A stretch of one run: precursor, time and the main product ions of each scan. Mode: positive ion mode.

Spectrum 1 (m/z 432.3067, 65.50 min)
peak 210.9500 / 3
peak 318.9221 / 5
peak 320.9194 / 17
peak 321.9214 / 3
peak 322.9161 / 10
peak 333.2001 / 2
peak 335.0026 / 3
peak 386.0874 / 11
peak 387.0907 / 100
peak 396.0507 / 7
peak 414.0797 / 59
peak 414.2329 / 6
peak 415.0647 / 3

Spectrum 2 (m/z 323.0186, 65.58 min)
peak 251.0339 / 7
peak 295.0237 / 10
peak 304.0240 / 100
peak 305.0275 / 18
peak 323.0186 / 88

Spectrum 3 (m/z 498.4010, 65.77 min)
peak 224.9651 / 4
peak 290.9453 / 3
peak 315.8419 / 3
peak 337.2149 / 10
peak 343.6628 / 3
peak 354.2403 / 11
peak 371.3048 / 5
peak 379.1809 / 3
peak 387.0304 / 3
peak 391.7443 / 5
peak 434.3462 / 3
peak 453.3452 / 100
peak 454.6632 / 4
peak 468.3688 / 4
peak 470.3731 / 6
peak 480.2688 / 4
peak 480.2910 / 4
peak 480.3549 / 18
peak 481.1108 / 3
peak 481.3401 / 65

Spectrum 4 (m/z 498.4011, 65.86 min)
peak 210.1489 / 5
peak 244.2016 / 7
peak 255.1703 / 9
peak 272.1967 / 9
peak 337.2121 / 45
peak 354.2385 / 32
peak 355.2228 / 29
peak 371.2647 / 14
peak 372.2498 / 11
peak 382.2336 / 27
peak 391.7436 / 7
peak 453.3063 / 4
peak 454.2909 / 8
peak 464.2742 / 4
peak 471.0468 / 5
peak 471.3497 / 5
peak 471.3768 / 5
peak 481.1052 / 10
peak 481.3022 / 67
peak 481.3382 / 100
peak 482.2855 / 21
peak 482.3425 / 31

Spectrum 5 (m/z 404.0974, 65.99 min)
peak 331.7463 / 3
peak 337.2125 / 4
peak 338.2153 / 3
peak 339.2184 / 13
peak 340.2209 / 4
peak 359.0592 / 7
peak 369.2386 / 7
peak 370.2418 / 10
peak 371.2444 / 100
peak 372.2468 / 27
peak 385.0818 / 3
peak 385.2602 / 4
peak 386.0846 / 4
peak 386.2365 / 3
peak 395.2775 / 11

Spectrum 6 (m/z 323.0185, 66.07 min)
peak 251.0340 / 8
peak 295.0238 / 10
peak 304.0241 / 60
peak 305.0276 / 8
peak 305.2225 / 1
peak 323.0186 / 100

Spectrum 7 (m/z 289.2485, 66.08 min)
peak 72.9204 / 9
peak 74.9975 / 10
peak 88.9869 / 8
peak 119.1466 / 9
peak 133.9962 / 9
peak 175.1282 / 9
peak 183.0844 / 10
peak 207.9398 / 8
peak 218.0602 / 14
peak 224.9641 / 14
peak 244.1912 / 17
peak 257.1582 / 100
peak 259.8463 / 10
peak 261.9979 / 32
peak 271.0165 / 10
peak 271.1286 / 30
peak 271.1648 / 21
peak 271.2064 / 8
peak 272.1493 / 32

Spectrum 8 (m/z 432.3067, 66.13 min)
peak 208.9531 / 3
peak 210.9500 / 3
peak 318.9226 / 2
peak 319.9258 / 3
peak 320.9192 / 16
peak 321.9225 / 4
peak 322.9162 / 11
peak 369.1878 / 3
peak 369.2263 / 3
peak 386.0870 / 11
peak 387.0905 / 94
peak 387.1740 / 2
peak 387.1950 / 2
peak 396.0508 / 6
peak 414.0800 / 100
peak 414.2311 / 3
peak 418.0856 / 4

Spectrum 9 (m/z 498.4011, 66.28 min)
peak 244.2028 / 5
peak 255.1709 / 3
peak 293.1004 / 2
peak 305.2004 / 2
peak 330.9827 / 2
peak 337.2131 / 7
peak 354.2411 / 9
peak 354.2795 / 2
peak 359.2158 / 2
peak 369.2429 / 3
peak 371.3028 / 4
peak 383.2376 / 3
peak 406.2490 / 2
peak 448.2820 / 2
peak 453.3457 / 100
peak 457.6541 / 2
peak 470.0434 / 6
peak 470.3723 / 6
peak 480.1314 / 5
peak 480.3563 / 14
peak 481.1082 / 3
peak 481.3405 / 39

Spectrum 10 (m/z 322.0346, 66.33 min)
peak 303.0402 / 4
peak 304.0240 / 100
peak 322.0347 / 17

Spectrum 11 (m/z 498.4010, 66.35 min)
peak 255.1708 / 9
peak 272.1970 / 13
peak 337.2119 / 47
peak 354.2383 / 28
peak 355.2227 / 28
peak 360.7133 / 5
peak 371.2639 / 7
peak 372.2491 / 6
peak 382.2333 / 30
peak 391.7425 / 11
peak 420.9968 / 5
peak 453.3054 / 7
peak 454.2912 / 10
peak 454.3468 / 26
peak 463.2874 / 6
peak 471.3518 / 6
peak 480.9813 / 5
peak 481.3020 / 78
peak 481.3380 / 100
peak 482.2869 / 14
peak 482.3170 / 9
peak 482.3428 / 15

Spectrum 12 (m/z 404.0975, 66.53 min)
peak 331.7448 / 2
peak 337.2121 / 6
peak 338.2153 / 5
peak 339.2184 / 12
peak 340.2210 / 11
peak 340.7517 / 2
peak 359.0585 / 4
peak 360.0502 / 2
peak 369.2376 / 5
peak 370.2416 / 17
peak 371.2445 / 100
peak 372.2469 / 84
peak 385.2603 / 4
peak 386.0688 / 10
peak 386.2367 / 5
peak 386.2647 / 4
peak 394.7864 / 6
peak 395.2768 / 21

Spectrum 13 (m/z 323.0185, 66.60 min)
peak 223.0389 / 1
peak 251.0340 / 9
peak 295.0238 / 12
peak 304.0242 / 46
peak 305.0276 / 6
peak 305.2224 / 1
peak 323.0186 / 100

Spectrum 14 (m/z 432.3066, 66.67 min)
peak 208.9525 / 3
peak 320.9191 / 13
peak 321.9232 / 3
peak 322.9162 / 9
peak 386.0868 / 4
peak 387.0905 / 42
peak 387.1782 / 3
peak 396.0500 / 4
peak 414.0800 / 100
peak 418.0875 / 4

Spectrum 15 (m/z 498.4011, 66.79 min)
peak 147.9450 / 3
peak 224.8108 / 3
peak 240.1308 / 2
peak 244.2034 / 4
peak 255.1721 / 5
peak 327.6522 / 2
peak 329.9689 / 2
peak 337.2134 / 3
peak 354.2411 / 8
peak 371.3037 / 7
peak 383.2396 / 4
peak 385.2936 / 3
peak 391.7439 / 5
peak 453.3453 / 100
peak 470.0429 / 6
peak 470.3720 / 9
peak 476.3442 / 4
peak 480.1290 / 6
peak 480.3552 / 13
peak 481.3401 / 51
peak 486.4754 / 3
peak 491.1704 / 3

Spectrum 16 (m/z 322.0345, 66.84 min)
peak 303.0401 / 7
peak 304.0240 / 100
peak 322.0347 / 21

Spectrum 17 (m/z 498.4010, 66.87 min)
peak 216.1233 / 7
peak 241.1548 / 5
peak 255.1703 / 10
peak 272.1972 / 9
peak 336.2279 / 5
peak 337.2120 / 42
peak 354.2383 / 34
peak 355.2223 / 22
peak 368.2538 / 7
peak 371.2655 / 7
peak 372.2481 / 9
peak 382.2330 / 24
peak 384.2494 / 11
peak 391.7427 / 23
peak 392.2448 / 11
peak 454.2898 / 8
peak 463.2914 / 9
peak 481.1040 / 7
peak 481.3018 / 75
peak 481.3380 / 100
peak 482.2852 / 22
peak 482.3422 / 31

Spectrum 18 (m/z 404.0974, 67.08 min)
peak 244.1818 / 2
peak 328.2352 / 2
peak 331.7466 / 4
peak 337.2121 / 3
peak 338.2157 / 5
peak 339.2182 / 15
peak 340.2212 / 9
peak 359.0601 / 3
peak 359.2054 / 2
peak 369.2380 / 7
peak 370.2420 / 21
peak 371.2445 / 100
peak 372.2470 / 87
peak 385.2606 / 4
peak 385.9604 / 3
peak 386.0673 / 9
peak 386.2359 / 3
peak 386.2638 / 3
peak 394.7865 / 5
peak 395.2774 / 31
peak 395.7812 / 3

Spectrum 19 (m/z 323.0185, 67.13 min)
peak 251.0340 / 10
peak 295.0237 / 14
peak 304.0241 / 64
peak 305.0276 / 12
peak 305.2224 / 1
peak 323.0186 / 100

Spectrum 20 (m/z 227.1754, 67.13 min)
peak 74.8744 / 4
peak 86.8834 / 3
peak 98.1018 / 3
peak 101.1155 / 4
peak 103.9879 / 4
peak 107.0470 / 3
peak 109.9262 / 4
peak 115.9511 / 3
peak 139.9613 / 4
peak 160.1334 / 5
peak 164.1455 / 16
peak 182.9409 / 4
peak 197.9090 / 3
peak 206.0482 / 3
peak 210.1683 / 100

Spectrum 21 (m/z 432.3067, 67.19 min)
peak 208.9535 / 2
peak 210.9503 / 3
peak 318.9213 / 2
peak 320.9191 / 15
peak 321.9228 / 4
peak 322.9162 / 12
peak 369.2277 / 4
peak 386.0867 / 5
peak 387.0907 / 38
peak 387.1771 / 4
peak 396.0520 / 4
peak 414.0799 / 100
peak 415.0659 / 3
peak 418.0869 / 3

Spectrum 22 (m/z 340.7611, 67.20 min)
peak 209.1649 / 2
peak 210.1489 / 31
peak 211.1522 / 3
peak 227.1755 / 20
peak 228.1594 / 5
peak 267.7227 / 4
peak 276.7277 / 100
peak 277.2294 / 27
peak 322.0346 / 3
peak 322.2489 / 2
peak 331.2541 / 64
peak 331.7557 / 21

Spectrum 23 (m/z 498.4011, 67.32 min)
peak 225.8072 / 3
peak 243.1358 / 3
peak 244.2030 / 5
peak 280.2889 / 3
peak 293.9691 / 3
peak 294.3052 / 3
peak 296.9170 / 3
peak 337.2125 / 11
peak 354.2397 / 14
peak 371.3037 / 5
peak 391.7445 / 8
peak 396.9174 / 3
peak 418.7885 / 3
peak 453.3455 / 100
peak 470.0438 / 8
peak 470.3732 / 9
peak 476.3481 / 6
peak 476.8506 / 4
peak 480.0750 / 6
peak 480.1300 / 11
peak 480.3560 / 21
peak 481.3403 / 61

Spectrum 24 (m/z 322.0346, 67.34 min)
peak 251.0339 / 2
peak 295.0239 / 2
peak 303.0401 / 8
peak 304.0241 / 100
peak 322.0347 / 15

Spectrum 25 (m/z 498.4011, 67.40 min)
peak 210.1490 / 6
peak 242.1369 / 6
peak 244.2013 / 7
peak 255.1699 / 11
peak 272.1960 / 6
peak 337.2114 / 41
peak 354.2377 / 24
peak 355.2225 / 24
peak 371.2640 / 10
peak 372.2482 / 10
peak 382.2329 / 24
peak 391.7420 / 17
peak 392.2448 / 8
peak 454.2914 / 6
peak 463.2905 / 6
peak 471.3487 / 6
peak 481.0995 / 7
peak 481.3012 / 68
peak 481.3373 / 100
peak 482.2843 / 21
peak 482.3168 / 7
peak 482.3419 / 28

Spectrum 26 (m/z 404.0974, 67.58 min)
peak 331.7459 / 3
peak 337.2117 / 3
peak 338.2154 / 4
peak 339.2183 / 14
peak 340.2204 / 4
peak 359.0589 / 3
peak 369.2384 / 6
peak 370.2422 / 11
peak 371.2446 / 100
peak 372.2469 / 30
peak 385.2605 / 5
peak 386.0681 / 3
peak 386.2367 / 4
peak 395.2779 / 10

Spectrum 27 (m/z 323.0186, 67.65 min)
peak 251.0339 / 9
peak 295.0237 / 11
peak 304.0240 / 64
peak 305.0275 / 9
peak 305.2224 / 1
peak 323.0186 / 100

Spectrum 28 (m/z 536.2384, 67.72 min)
peak 177.0678 / 8
peak 215.1277 / 5
peak 223.0732 / 5
peak 233.0938 / 4
peak 241.0392 / 5
peak 241.0839 / 9
peak 251.1046 / 26
peak 269.0706 / 10
peak 269.1151 / 5
peak 287.0812 / 4
peak 289.1642 / 5
peak 307.1307 / 7
peak 325.1412 / 31
peak 333.0867 / 7
peak 343.1073 / 12
peak 361.1180 / 15
peak 368.0765 / 6
peak 399.1338 / 5
peak 417.1443 / 20
peak 435.1548 / 18
peak 491.1091 / 6
peak 491.1811 / 100

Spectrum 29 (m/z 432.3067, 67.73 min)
peak 208.9534 / 3
peak 210.9506 / 3
peak 318.9230 / 2
peak 319.9253 / 3
peak 320.9195 / 16
peak 321.9220 / 5
peak 322.9158 / 11
peak 332.1974 / 3
peak 369.2265 / 2
peak 386.0869 / 6
peak 387.0907 / 64
peak 387.1773 / 4
peak 387.1962 / 5
peak 388.0822 / 2
peak 396.0510 / 6
peak 414.0800 / 100
peak 414.2335 / 2
peak 418.0873 / 5

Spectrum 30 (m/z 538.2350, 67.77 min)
peak 177.0684 / 5
peak 215.1286 / 5
peak 233.1394 / 5
peak 241.0849 / 4
peak 243.0373 / 5
peak 243.0819 / 5
peak 251.1056 / 16
peak 253.1027 / 14
peak 271.0687 / 9
peak 289.0794 / 5
peak 289.1659 / 5
peak 317.0743 / 4
peak 325.1425 / 19
peak 327.1394 / 16
peak 335.0851 / 7
peak 345.1056 / 10
peak 363.1164 / 16
peak 401.1324 / 5
peak 419.1429 / 21
peak 437.1535 / 15
peak 493.1801 / 100
peak 520.3769 / 8

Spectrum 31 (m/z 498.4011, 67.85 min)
peak 138.9566 / 4
peak 244.2034 / 6
peak 261.2964 / 4
peak 274.1357 / 4
peak 275.1094 / 4
peak 286.8910 / 3
peak 309.2915 / 4
peak 337.2140 / 12
peak 339.2778 / 4
peak 354.2398 / 13
peak 361.7909 / 4
peak 383.2382 / 6
peak 391.7442 / 11
peak 429.2673 / 5
peak 452.3334 / 4
peak 453.3452 / 100
peak 454.3431 / 5
peak 474.8753 / 4
peak 480.0777 / 5
peak 480.1308 / 5
peak 480.3561 / 14
peak 481.3406 / 58

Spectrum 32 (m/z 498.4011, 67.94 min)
peak 210.1491 / 5
peak 255.1702 / 10
peak 272.1968 / 5
peak 337.2115 / 40
peak 354.2387 / 27
peak 355.2224 / 26
peak 371.2650 / 9
peak 372.2493 / 9
peak 382.2335 / 27
peak 386.2637 / 6
peak 391.7426 / 9
peak 454.2895 / 5
peak 454.3456 / 9
peak 463.2919 / 4
peak 471.3501 / 5
peak 471.3778 / 5
peak 476.8484 / 5
peak 481.1035 / 8
peak 481.3019 / 61
peak 481.3381 / 100
peak 482.2855 / 25
peak 482.3422 / 27

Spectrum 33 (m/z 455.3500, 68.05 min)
peak 209.1650 / 18
peak 210.1490 / 4
peak 210.1683 / 17
peak 211.1522 / 4
peak 226.1915 / 6
peak 227.1949 / 6
peak 327.2840 / 3
peak 336.2283 / 7
peak 337.2316 / 20
peak 418.3260 / 7
peak 436.3363 / 100
peak 437.3393 / 4
peak 455.3495 / 83

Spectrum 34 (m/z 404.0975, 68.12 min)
peak 238.8630 / 2
peak 243.1798 / 3
peak 244.1827 / 2
peak 299.7484 / 2
peak 331.7463 / 7
peak 337.2094 / 7
peak 338.2153 / 8
peak 339.2183 / 17
peak 340.2210 / 14
peak 359.0574 / 3
peak 369.2386 / 5
peak 370.2418 / 20
peak 371.2444 / 96
peak 372.2469 / 100
peak 385.2614 / 4
peak 385.9616 / 3
peak 386.0673 / 13
peak 386.2362 / 4
peak 386.2803 / 7
peak 394.7871 / 3
peak 395.2779 / 32
peak 395.7759 / 3

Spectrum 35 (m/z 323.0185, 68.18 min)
peak 223.0389 / 1
peak 251.0340 / 9
peak 295.0238 / 11
peak 304.0241 / 45
peak 305.0276 / 6
peak 305.2224 / 1
peak 323.0186 / 100

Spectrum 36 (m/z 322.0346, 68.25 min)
peak 303.0401 / 5
peak 304.0240 / 100
peak 322.0346 / 23

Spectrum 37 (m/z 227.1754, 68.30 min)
peak 61.8978 / 2
peak 65.8872 / 2
peak 71.9143 / 2
peak 73.0496 / 2
peak 75.1053 / 2
peak 88.9204 / 2
peak 100.1122 / 3
peak 101.1152 / 3
peak 112.1180 / 2
peak 143.8887 / 3
peak 162.0954 / 2
peak 164.1459 / 6
peak 172.0468 / 3
peak 181.0390 / 3
peak 210.1683 / 100
peak 216.8467 / 2

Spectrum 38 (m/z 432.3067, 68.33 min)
peak 210.9501 / 2
peak 319.9256 / 2
peak 320.9193 / 13
peak 321.9225 / 5
peak 322.9159 / 10
peak 332.1966 / 2
peak 369.2279 / 3
peak 386.0877 / 5
peak 387.0907 / 39
peak 387.1775 / 4
peak 387.1970 / 2
peak 396.0513 / 4
peak 414.0797 / 100
peak 414.1499 / 3
peak 415.0594 / 3
peak 415.0923 / 3
peak 418.0870 / 8

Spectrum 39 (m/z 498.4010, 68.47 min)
peak 255.1701 / 7
peak 272.1955 / 6
peak 337.2114 / 36
peak 354.2379 / 28
peak 355.2220 / 27
peak 371.2645 / 9
peak 372.2492 / 7
peak 382.2322 / 22
peak 391.7429 / 17
peak 392.2432 / 6
peak 453.0197 / 8
peak 454.2891 / 5
peak 454.3460 / 5
peak 463.2916 / 5
peak 464.2766 / 5
peak 471.0310 / 5
peak 471.3490 / 5
peak 481.1038 / 8
peak 481.3014 / 63
peak 481.3370 / 100
peak 482.2845 / 20
peak 482.3422 / 28

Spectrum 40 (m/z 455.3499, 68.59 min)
peak 209.1650 / 16
peak 210.1489 / 4
peak 210.1682 / 16
peak 211.1522 / 3
peak 226.1914 / 5
peak 227.1948 / 5
peak 327.2839 / 2
peak 336.2282 / 5
peak 337.2316 / 17
peak 418.3259 / 6
peak 436.3362 / 100
peak 437.3392 / 3
peak 455.3495 / 71

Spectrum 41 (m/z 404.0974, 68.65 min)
peak 121.0853 / 2
peak 331.7461 / 4
peak 337.2128 / 2
peak 338.2157 / 5
peak 339.2186 / 15
peak 340.2208 / 7
peak 359.0592 / 6
peak 369.2374 / 5
peak 370.2416 / 13
peak 371.2445 / 100
peak 372.2471 / 54
peak 385.2614 / 3
peak 386.0661 / 4
peak 386.2365 / 9
peak 394.7863 / 5
peak 395.2778 / 19

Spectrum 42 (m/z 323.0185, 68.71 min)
peak 251.0340 / 10
peak 295.0238 / 13
peak 304.0241 / 65
peak 305.0276 / 12
peak 323.0186 / 100

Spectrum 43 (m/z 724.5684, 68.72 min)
peak 312.0616 / 8
peak 341.2430 / 8
peak 368.0360 / 7
peak 385.3050 / 8
peak 432.3943 / 7
peak 505.1046 / 17
peak 506.1086 / 26
peak 510.3706 / 7
peak 519.3275 / 7
peak 523.1133 / 47
peak 524.1174 / 100
peak 602.7131 / 7
peak 670.0615 / 26
peak 679.1251 / 10
peak 679.4122 / 11
peak 689.0816 / 19
peak 700.6448 / 7
peak 706.1677 / 12
peak 706.2024 / 13
peak 707.0944 / 20
peak 708.0985 / 9
peak 720.0010 / 8

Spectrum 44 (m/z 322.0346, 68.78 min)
peak 303.0401 / 5
peak 304.0240 / 100
peak 322.0347 / 20

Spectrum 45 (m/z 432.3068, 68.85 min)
peak 208.9525 / 2
peak 210.9501 / 4
peak 319.9263 / 3
peak 320.9189 / 19
peak 321.9226 / 5
peak 322.9160 / 13
peak 332.1970 / 2
peak 333.1988 / 3
peak 369.2274 / 3
peak 386.0872 / 9
peak 387.0906 / 80
peak 387.1790 / 6
peak 387.1948 / 5
peak 388.0801 / 2
peak 396.0509 / 6
peak 414.0799 / 100
peak 414.1260 / 2
peak 414.2297 / 2
peak 415.0615 / 3
peak 418.0871 / 6

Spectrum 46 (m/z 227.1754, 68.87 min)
peak 101.1152 / 3
peak 118.9620 / 2
peak 145.0112 / 2
peak 160.1330 / 3
peak 163.0662 / 2
peak 164.1457 / 11
peak 210.1478 / 4
peak 210.1683 / 100

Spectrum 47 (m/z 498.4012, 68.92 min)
peak 135.8316 / 3
peak 160.0084 / 4
peak 204.0731 / 4
peak 244.2505 / 4
peak 294.8132 / 4
peak 337.2144 / 11
peak 354.2411 / 10
peak 371.3043 / 5
peak 386.7057 / 5
peak 398.1523 / 4
peak 453.1435 / 9
peak 453.3457 / 100
peak 476.3487 / 4
peak 480.1291 / 11
peak 480.3562 / 19
peak 481.3408 / 54

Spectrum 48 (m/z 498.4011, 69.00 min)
peak 244.2018 / 5
peak 255.1705 / 10
peak 272.1964 / 6
peak 336.2265 / 6
peak 337.2118 / 43
peak 354.2383 / 31
peak 355.2228 / 28
peak 368.2534 / 5
peak 371.2663 / 10
peak 372.2497 / 7
peak 382.2330 / 20
peak 391.7429 / 16
peak 454.2884 / 7
peak 454.3469 / 6
peak 455.0275 / 6
peak 464.2737 / 5
peak 471.3775 / 6
peak 481.1035 / 9
peak 481.3017 / 63
peak 481.3378 / 100
peak 482.2859 / 21
peak 482.3423 / 31

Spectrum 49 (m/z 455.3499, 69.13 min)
peak 209.1649 / 18
peak 210.1489 / 4
peak 210.1682 / 16
peak 211.1521 / 4
peak 226.1914 / 6
peak 227.1948 / 5
peak 327.2838 / 2
peak 336.2282 / 6
peak 337.2316 / 17
peak 418.3258 / 6
peak 436.3362 / 100
peak 437.3394 / 4
peak 455.3495 / 75

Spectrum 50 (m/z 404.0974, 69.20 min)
peak 194.1558 / 2
peak 227.1761 / 3
peak 228.1613 / 2
peak 237.9452 / 2
peak 331.7451 / 5
peak 337.2112 / 5
peak 338.2163 / 5
peak 339.2184 / 14
peak 340.2210 / 12
peak 359.0593 / 5
peak 369.2387 / 7
peak 370.2423 / 16
peak 371.2445 / 95
peak 372.2469 / 100
peak 385.2617 / 3
peak 386.0712 / 7
peak 386.0805 / 7
peak 386.2367 / 6
peak 386.2596 / 5
peak 394.7850 / 8
peak 395.2775 / 37

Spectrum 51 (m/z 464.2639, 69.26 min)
peak 148.0871 / 4
peak 149.1048 / 3
peak 253.1548 / 5
peak 317.9396 / 25
peak 318.9417 / 4
peak 323.1964 / 8
peak 327.0352 / 3
peak 337.2123 / 8
peak 346.2689 / 3
peak 350.2079 / 5
peak 354.2372 / 8
peak 354.3319 / 3
peak 368.2175 / 11
peak 382.2337 / 23
peak 384.0800 / 4
peak 402.2214 / 4
peak 415.8996 / 3
peak 435.3263 / 3
peak 437.0700 / 3
peak 447.0796 / 4
peak 447.2967 / 100
peak 448.2798 / 12

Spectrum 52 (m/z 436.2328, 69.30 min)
peak 182.1540 / 2
peak 209.1650 / 24
peak 210.1490 / 17
peak 226.1914 / 46
peak 228.1595 / 5
peak 309.2537 / 3
peak 335.2444 / 6
peak 336.2281 / 100
peak 417.3225 / 38

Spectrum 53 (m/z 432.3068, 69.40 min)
peak 208.9528 / 3
peak 320.9192 / 12
peak 321.9220 / 4
peak 322.9162 / 8
peak 332.1969 / 3
peak 369.2261 / 2
peak 386.0872 / 7
peak 387.0905 / 68
peak 387.1779 / 4
peak 387.1953 / 3
peak 396.0511 / 5
peak 414.0800 / 100
peak 418.0862 / 4

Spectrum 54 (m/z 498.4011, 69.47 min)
peak 192.7746 / 2
peak 204.0322 / 2
peak 244.2031 / 4
peak 255.8132 / 2
peak 289.3113 / 2
peak 334.8716 / 2
peak 337.2146 / 3
peak 354.2397 / 8
peak 371.3022 / 5
peak 413.8501 / 3
peak 453.3454 / 100
peak 470.3709 / 6
peak 476.3495 / 3
peak 480.1279 / 3
peak 480.3561 / 12
peak 481.1070 / 4
peak 481.3403 / 41
peak 485.5514 / 2

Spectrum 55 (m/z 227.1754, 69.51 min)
peak 57.0308 / 3
peak 62.0211 / 2
peak 73.0033 / 2
peak 75.9024 / 3
peak 77.9141 / 3
peak 112.8776 / 3
peak 116.9999 / 2
peak 128.0810 / 2
peak 151.0638 / 2
peak 164.1458 / 20
peak 171.1463 / 2
peak 172.1008 / 2
peak 182.9455 / 3
peak 187.7778 / 3
peak 188.7814 / 2
peak 210.1683 / 100
peak 219.9106 / 2

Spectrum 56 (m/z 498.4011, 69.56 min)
peak 241.1555 / 5
peak 255.1704 / 9
peak 272.1969 / 6
peak 337.2122 / 35
peak 354.2386 / 33
peak 355.2231 / 26
peak 368.2528 / 7
peak 371.2654 / 13
peak 372.2494 / 10
peak 382.2344 / 21
peak 391.7432 / 21
peak 392.2444 / 5
peak 454.2907 / 7
peak 454.3464 / 7
peak 455.0317 / 6
peak 464.2763 / 5
peak 471.3512 / 7
peak 481.1031 / 15
peak 481.3023 / 71
peak 481.3385 / 100
peak 482.2849 / 19
peak 482.3431 / 26

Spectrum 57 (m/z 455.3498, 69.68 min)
peak 209.1650 / 18
peak 210.1489 / 4
peak 210.1683 / 17
peak 211.1522 / 4
peak 226.1915 / 6
peak 227.1949 / 6
peak 327.2838 / 2
peak 336.2283 / 7
peak 337.2317 / 18
peak 418.3259 / 7
peak 436.3363 / 100
peak 437.3393 / 4
peak 455.3495 / 83

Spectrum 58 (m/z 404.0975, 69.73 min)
peak 331.7455 / 2
peak 337.2132 / 2
peak 338.2158 / 3
peak 339.2184 / 12
peak 340.2213 / 4
peak 359.0589 / 6
peak 369.2381 / 6
peak 370.2419 / 11
peak 371.2445 / 100
peak 372.2470 / 29
peak 385.0820 / 3
peak 385.2608 / 5
peak 386.0799 / 3
peak 386.2343 / 2
peak 395.2777 / 11

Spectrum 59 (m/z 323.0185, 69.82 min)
peak 251.0339 / 7
peak 295.0237 / 9
peak 304.0241 / 88
peak 305.0276 / 10
peak 323.0186 / 100

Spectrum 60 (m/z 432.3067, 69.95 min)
peak 208.9539 / 5
peak 210.9499 / 7
peak 253.2873 / 2
peak 273.9182 / 2
peak 281.0843 / 2
peak 318.9225 / 5
peak 319.9250 / 4
peak 320.9195 / 31
peak 321.9228 / 6
peak 322.9158 / 23
peak 351.0437 / 2
peak 369.2281 / 3
peak 372.3102 / 4
peak 386.0876 / 10
peak 387.0907 / 95
peak 387.1774 / 7
peak 387.1972 / 5
peak 388.0797 / 3
peak 396.0493 / 7
peak 399.2025 / 2
peak 414.0798 / 100
peak 418.0877 / 5

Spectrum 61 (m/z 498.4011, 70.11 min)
peak 244.2017 / 5
peak 255.1701 / 10
peak 272.1963 / 5
peak 337.2117 / 34
peak 354.2382 / 25
peak 354.2737 / 4
peak 355.2225 / 23
peak 368.2535 / 5
peak 371.2653 / 6
peak 372.2479 / 7
peak 382.2331 / 20
peak 391.7429 / 10
peak 454.2910 / 9
peak 454.3454 / 5
peak 471.3505 / 5
peak 480.9862 / 5
peak 481.1006 / 7
peak 481.3018 / 51
peak 481.3378 / 100
peak 482.2850 / 22
peak 482.3179 / 7
peak 482.3425 / 28

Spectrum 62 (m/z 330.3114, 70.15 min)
peak 114.0914 / 12
peak 198.1490 / 64
peak 199.1522 / 100
peak 202.0497 / 27
peak 204.0446 / 6
peak 214.1439 / 9
peak 220.0395 / 10
peak 232.0393 / 40
peak 242.1391 / 16
peak 243.1422 / 39
peak 244.2023 / 24
peak 248.0343 / 14
peak 270.2435 / 12
peak 275.0450 / 7
peak 275.0817 / 7
peak 276.0657 / 6
peak 285.1435 / 7
peak 286.2141 / 7
peak 303.0763 / 64
peak 312.2258 / 32
peak 312.2415 / 20
peak 313.2121 / 42

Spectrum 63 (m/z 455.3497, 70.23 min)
peak 209.1650 / 17
peak 210.1489 / 4
peak 210.1682 / 15
peak 211.1522 / 3
peak 226.1914 / 5
peak 227.1948 / 5
peak 327.2839 / 2
peak 336.2283 / 6
peak 337.2316 / 17
peak 418.3260 / 6
peak 436.3362 / 100
peak 437.3394 / 3
peak 455.3495 / 71

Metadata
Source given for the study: environmental samples
Acquired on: LTQ Orbitrap Velos Pro
Study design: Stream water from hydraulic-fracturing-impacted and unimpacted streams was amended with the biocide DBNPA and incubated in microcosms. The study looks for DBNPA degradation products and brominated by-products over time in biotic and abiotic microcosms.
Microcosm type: abiotic
Setting: Alex Branch stream
Material: stream water
Health: hydraulic fracturing impacted
Treatment: DBNPA biocide
Time: day 0
Dataset: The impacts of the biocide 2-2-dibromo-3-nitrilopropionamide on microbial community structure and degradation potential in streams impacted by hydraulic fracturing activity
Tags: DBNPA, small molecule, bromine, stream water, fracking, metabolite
